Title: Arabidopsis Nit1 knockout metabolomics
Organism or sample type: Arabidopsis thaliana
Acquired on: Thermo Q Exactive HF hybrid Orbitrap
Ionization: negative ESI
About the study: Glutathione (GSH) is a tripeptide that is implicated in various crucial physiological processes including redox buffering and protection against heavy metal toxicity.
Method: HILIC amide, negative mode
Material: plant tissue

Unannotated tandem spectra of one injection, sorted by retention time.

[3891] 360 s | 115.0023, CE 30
54.969	28
71.013	999
76.058	31
115.002	38

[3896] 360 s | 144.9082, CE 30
80.964	999
144.908	59

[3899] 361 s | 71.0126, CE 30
53.002	42
67.342	23
71.013	999

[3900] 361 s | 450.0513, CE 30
50.005	27
59.013	16
74.990	250
75.993	36
76.986	158
77.989	18
79.956	120
81.952	72
85.028	26
95.951	477
96.959	999
97.947	350
97.956	59
98.955	752
98.963	146
101.023	15
205.043	24
206.046	43
207.039	19
208.043	30
212.844	16
212.870	19
241.001	16
242.999	17
256.995	14
259.015	24
260.017	16
261.011	35
262.014	18
276.986	33
277.991	16
370.087	15
450.055	993

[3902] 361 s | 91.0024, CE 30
53.136	984
54.061	999
56.137	933
60.560	896

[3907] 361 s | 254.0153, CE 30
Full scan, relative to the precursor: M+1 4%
61.987	999

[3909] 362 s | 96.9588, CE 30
79.956	59
96.959	999

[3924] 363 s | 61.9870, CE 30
61.987	999

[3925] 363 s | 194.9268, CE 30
55.982	15
59.013	21
71.013	92
96.959	999
151.039	30

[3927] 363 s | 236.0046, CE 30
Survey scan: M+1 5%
61.987	999
142.998	110

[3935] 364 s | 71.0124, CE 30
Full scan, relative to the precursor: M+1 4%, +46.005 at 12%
53.002	96
55.772	20
66.008	19
71.013	999

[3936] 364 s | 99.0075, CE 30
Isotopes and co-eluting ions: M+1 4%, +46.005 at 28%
71.012	999
87.072	29
99.008	178

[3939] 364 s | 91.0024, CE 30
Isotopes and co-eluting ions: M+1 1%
73.384	999
88.215	844

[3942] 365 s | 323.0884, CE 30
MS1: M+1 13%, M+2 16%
70.029	10
99.007	31
114.019	999
124.003	31
174.040	647
263.068	245
323.089	986

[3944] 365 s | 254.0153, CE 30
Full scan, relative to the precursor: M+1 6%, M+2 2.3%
61.987	999
212.835	22

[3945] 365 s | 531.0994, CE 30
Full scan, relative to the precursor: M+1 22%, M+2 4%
71.013	124
115.002	48
147.045	15
149.023	37
164.047	185
179.071	35
208.037	35
223.061	999
339.073	18

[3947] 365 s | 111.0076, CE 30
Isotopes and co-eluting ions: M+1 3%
51.625	45
53.686	40
55.018	240
64.206	41
65.324	38
73.225	45
83.013	999
87.296	47
111.008	221

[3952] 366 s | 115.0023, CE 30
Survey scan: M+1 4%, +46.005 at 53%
53.525	111
71.013	999
74.349	101
80.014	104

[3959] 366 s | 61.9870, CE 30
61.987	999

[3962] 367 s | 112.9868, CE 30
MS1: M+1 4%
52.878	210
55.045	234
68.994	999
83.849	205
85.028	368
103.448	217

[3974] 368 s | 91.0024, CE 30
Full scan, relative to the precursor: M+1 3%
51.999	986
56.031	884
59.901	875
60.058	814
62.894	954
68.997	875
73.998	902
75.937	811
76.964	766
85.016	999
87.082	924
87.906	899

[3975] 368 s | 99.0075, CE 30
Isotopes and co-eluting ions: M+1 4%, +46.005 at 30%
53.002	36
71.013	999
89.984	18
99.008	121

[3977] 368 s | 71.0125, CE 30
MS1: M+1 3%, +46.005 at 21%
53.002	98
57.620	17
64.268	18
68.997	36
71.013	999

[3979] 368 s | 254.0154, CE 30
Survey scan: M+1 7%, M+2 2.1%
61.987	999
142.997	11
213.009	19

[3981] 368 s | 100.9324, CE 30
59.013	88
73.028	90
75.017	51
100.932	999

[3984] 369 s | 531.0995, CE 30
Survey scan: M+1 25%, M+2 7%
61.987	73
71.013	118
115.003	48
149.023	37
164.047	170
179.070	28
208.037	37
223.061	999
339.071	17

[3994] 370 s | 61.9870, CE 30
61.987	999

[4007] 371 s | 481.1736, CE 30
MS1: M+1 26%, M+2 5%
71.012	8
73.028	8
85.009	10
89.023	101
101.023	8
103.039	9
113.023	24
131.034	43
145.031	16
149.045	652
150.048	7
157.030	19
187.077	7
319.085	17
337.097	34
349.132	163
421.152	9
481.174	999

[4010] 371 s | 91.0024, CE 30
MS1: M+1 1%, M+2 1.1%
57.456	873
57.711	886
58.040	975
85.681	999

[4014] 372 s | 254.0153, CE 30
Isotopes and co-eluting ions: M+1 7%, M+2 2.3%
61.987	999
213.016	17

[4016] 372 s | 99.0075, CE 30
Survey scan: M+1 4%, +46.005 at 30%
53.701	26
59.567	24
71.013	999
99.008	147

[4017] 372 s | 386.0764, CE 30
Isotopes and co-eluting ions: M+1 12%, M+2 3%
79.956	14
194.007	10
194.049	999

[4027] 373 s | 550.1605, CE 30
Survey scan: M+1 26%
79.956	16
194.049	999
194.092	10

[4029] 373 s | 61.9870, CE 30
61.987	999

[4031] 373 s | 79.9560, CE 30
62.338	12
72.064	11
79.956	999

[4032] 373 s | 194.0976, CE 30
79.956	999
106.980	185

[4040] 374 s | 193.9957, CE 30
79.956	999
80.964	74
106.980	208
193.994	95

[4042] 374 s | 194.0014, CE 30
79.956	999
106.980	153

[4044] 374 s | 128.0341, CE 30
50.549	10
54.571	11
54.699	10
64.901	14
68.356	10
75.642	13
82.029	14
128.034	999

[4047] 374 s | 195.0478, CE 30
79.956	69
80.955	7
106.980	8
195.052	999
